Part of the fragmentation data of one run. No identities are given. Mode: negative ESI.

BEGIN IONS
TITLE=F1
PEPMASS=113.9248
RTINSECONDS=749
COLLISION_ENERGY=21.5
68.994 100
69.998 86
97.930 8
113.925 55
END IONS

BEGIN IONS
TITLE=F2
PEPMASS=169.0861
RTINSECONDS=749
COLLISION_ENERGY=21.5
71.049 9
125.096 100
159.878 9
169.087 37
END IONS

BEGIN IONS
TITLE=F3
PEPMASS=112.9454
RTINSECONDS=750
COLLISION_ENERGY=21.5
68.994 100
END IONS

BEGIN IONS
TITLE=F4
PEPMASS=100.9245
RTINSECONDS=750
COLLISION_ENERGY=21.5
79.093 4
100.925 100
END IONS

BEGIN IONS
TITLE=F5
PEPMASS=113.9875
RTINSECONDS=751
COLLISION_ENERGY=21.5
63.979 2
68.994 100
69.998 89
97.930 3
113.988 23
END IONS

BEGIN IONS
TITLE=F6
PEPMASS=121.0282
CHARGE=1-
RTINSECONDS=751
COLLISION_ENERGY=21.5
58.110 3
59.626 3
71.157 5
71.160 15
77.531 3
94.028 4
121.028 100
END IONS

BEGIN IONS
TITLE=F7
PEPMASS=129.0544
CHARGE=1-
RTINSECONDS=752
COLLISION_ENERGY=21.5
85.028 95
85.056 72
85.109 75
101.023 100
END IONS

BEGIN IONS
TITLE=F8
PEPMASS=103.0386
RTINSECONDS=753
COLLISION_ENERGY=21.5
57.033 100
85.017 13
100.924 26
103.039 47
END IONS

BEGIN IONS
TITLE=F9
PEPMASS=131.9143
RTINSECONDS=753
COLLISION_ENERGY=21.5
50.039 3
61.932 3
69.970 33
99.924 14
100.932 4
105.101 3
115.919 100
END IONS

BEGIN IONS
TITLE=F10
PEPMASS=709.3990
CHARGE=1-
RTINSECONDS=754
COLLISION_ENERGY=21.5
100.932 21
115.919 42
129.123 4
152.995 6
158.974 100
219.239 7
279.233 7
293.248 9
415.227 9
429.241 7
447.250 7
END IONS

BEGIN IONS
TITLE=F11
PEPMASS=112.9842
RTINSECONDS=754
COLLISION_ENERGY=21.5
68.994 100
70.421 2
112.984 10
END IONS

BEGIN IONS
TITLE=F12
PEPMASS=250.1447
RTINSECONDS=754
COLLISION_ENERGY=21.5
52.991 3
94.083 3
134.986 6
140.011 3
150.189 3
250.145 100
END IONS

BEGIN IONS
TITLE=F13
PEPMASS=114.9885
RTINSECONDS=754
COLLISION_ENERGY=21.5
68.994 70
97.930 11
99.924 100
END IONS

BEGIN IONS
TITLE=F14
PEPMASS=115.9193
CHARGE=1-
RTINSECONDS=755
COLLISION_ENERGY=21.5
99.924 10
115.919 100
END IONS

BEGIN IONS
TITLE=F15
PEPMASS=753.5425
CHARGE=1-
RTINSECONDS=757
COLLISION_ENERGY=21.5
61.059 5
78.958 8
97.924 6
152.995 7
241.217 15
279.232 9
280.238 5
288.294 13
293.249 18
294.253 9
295.701 6
373.958 6
377.210 55
395.220 8
424.283 10
452.059 6
477.779 6
493.810 6
530.994 6
666.508 100
753.536 42
END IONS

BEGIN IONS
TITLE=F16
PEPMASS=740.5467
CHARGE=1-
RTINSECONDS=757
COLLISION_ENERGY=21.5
89.023 1
119.034 1
152.995 6
171.005 1
241.217 20
279.229 1
280.238 1
288.293 53
377.210 3
451.246 3
469.258 3
498.322 2
516.331 1
560.504 1
740.547 100
END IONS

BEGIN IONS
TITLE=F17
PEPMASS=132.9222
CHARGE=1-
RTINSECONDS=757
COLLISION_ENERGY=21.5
100.932 6
115.919 100
116.919 4
132.922 22
END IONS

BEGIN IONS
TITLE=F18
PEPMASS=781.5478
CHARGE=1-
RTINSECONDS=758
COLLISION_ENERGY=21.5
115.993 4
116.928 4
147.930 4
269.103 4
269.248 16
277.217 8
278.220 7
279.234 9
295.265 9
296.267 5
393.417 4
511.290 8
683.944 6
781.549 100
END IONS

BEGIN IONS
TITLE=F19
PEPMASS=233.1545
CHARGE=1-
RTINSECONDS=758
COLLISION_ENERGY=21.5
63.942 1
80.973 1
100.899 2
188.942 2
233.154 100
END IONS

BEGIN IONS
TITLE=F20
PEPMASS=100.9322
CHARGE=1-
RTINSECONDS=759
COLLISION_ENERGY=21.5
50.530 1
56.362 1
58.749 1
97.265 4
100.932 100
END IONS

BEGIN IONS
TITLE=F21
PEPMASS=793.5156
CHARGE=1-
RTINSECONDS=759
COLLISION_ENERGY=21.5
147.972 2
160.184 2
170.017 2
303.116 2
392.790 2
425.104 3
456.172 2
632.634 2
793.514 100
END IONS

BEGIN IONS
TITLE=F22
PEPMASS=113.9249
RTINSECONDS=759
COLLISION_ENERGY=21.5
57.036 2
59.049 5
68.994 100
69.998 94
97.930 5
113.925 53
END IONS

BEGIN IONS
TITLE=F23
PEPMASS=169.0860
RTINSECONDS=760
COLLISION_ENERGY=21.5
70.886 7
70.889 19
70.893 24
90.029 8
125.096 100
169.086 39
END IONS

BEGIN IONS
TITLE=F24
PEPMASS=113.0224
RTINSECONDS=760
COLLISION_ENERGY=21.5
68.994 100
END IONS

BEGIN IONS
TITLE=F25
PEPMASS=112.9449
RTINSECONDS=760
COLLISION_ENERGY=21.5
68.994 100
END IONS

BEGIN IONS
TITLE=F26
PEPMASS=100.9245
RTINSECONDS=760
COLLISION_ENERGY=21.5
99.924 39
100.925 44
100.932 100
100.944 13
END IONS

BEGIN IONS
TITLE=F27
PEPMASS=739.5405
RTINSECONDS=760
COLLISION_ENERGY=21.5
56.952 2
64.899 3
152.995 6
219.046 3
241.216 21
277.215 3
279.233 22
280.237 14
287.286 51
288.293 15
377.210 3
469.260 6
525.223 3
687.244 3
739.539 100
END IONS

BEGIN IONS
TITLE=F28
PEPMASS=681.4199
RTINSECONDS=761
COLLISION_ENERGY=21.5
61.045 3
61.048 7
105.959 3
112.984 15
158.976 3
219.121 9
219.140 4
222.227 3
260.235 3
471.387 4
549.416 100
567.426 11
621.471 6
END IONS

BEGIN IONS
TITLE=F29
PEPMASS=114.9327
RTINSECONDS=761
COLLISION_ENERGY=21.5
52.018 5
68.994 76
69.997 7
71.049 8
82.931 5
97.930 10
99.924 73
114.933 100
END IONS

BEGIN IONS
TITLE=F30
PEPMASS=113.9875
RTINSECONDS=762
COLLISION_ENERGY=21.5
57.033 3
68.994 100
69.998 86
71.050 9
95.968 2
97.930 6
113.988 21
END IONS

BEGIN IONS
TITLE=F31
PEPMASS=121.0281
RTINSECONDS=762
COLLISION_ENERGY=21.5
50.367 3
68.376 3
70.682 3
71.158 10
71.162 8
88.613 3
94.028 4
121.028 100
END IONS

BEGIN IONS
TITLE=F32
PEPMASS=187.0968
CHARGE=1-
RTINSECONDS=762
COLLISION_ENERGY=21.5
54.067 4
99.925 4
113.925 6
115.919 4
125.096 45
126.099 5
142.897 7
143.898 11
158.892 19
159.893 15
169.085 4
187.097 100
END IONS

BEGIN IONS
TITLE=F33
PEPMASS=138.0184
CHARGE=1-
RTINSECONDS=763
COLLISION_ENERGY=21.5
108.020 9
110.995 4
138.018 100
END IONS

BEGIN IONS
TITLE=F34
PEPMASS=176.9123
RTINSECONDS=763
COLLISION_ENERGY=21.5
53.285 21
59.565 23
61.702 18
68.599 20
71.159 100
82.120 20
88.520 20
115.920 46
141.424 20
END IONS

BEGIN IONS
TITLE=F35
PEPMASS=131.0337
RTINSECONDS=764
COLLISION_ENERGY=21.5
87.044 100
99.924 58
113.925 94
131.033 45
END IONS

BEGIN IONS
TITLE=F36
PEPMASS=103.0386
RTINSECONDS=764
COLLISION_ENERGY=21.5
55.929 12
57.033 100
100.924 18
103.039 29
END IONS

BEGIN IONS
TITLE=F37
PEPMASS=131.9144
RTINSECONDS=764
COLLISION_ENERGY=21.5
59.686 3
61.319 4
66.685 4
97.267 10
99.924 13
100.932 4
115.919 100
END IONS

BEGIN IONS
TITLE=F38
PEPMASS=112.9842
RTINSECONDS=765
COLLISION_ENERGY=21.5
68.994 100
112.984 9
END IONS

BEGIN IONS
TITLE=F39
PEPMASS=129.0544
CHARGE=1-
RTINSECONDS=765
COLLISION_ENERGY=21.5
59.000 44
66.993 42
85.028 100
129.054 91
END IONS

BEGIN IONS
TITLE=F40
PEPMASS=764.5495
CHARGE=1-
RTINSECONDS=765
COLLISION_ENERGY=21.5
219.237 7
241.217 74
255.233 21
277.218 34
279.232 5
305.248 6
307.265 10
480.307 5
704.524 100
END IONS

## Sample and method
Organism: Solanum lycopersicum
MS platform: Thermo Q Exactive Plus Orbitrap
Preparation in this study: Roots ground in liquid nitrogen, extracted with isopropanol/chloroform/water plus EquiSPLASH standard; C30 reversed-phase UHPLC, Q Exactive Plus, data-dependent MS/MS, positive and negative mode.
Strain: Moneymaker
Material: roots
Method: C30 reversed phase, negative mode
Extract: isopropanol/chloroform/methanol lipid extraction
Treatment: hypoxia (48 h waterlogging)
Study: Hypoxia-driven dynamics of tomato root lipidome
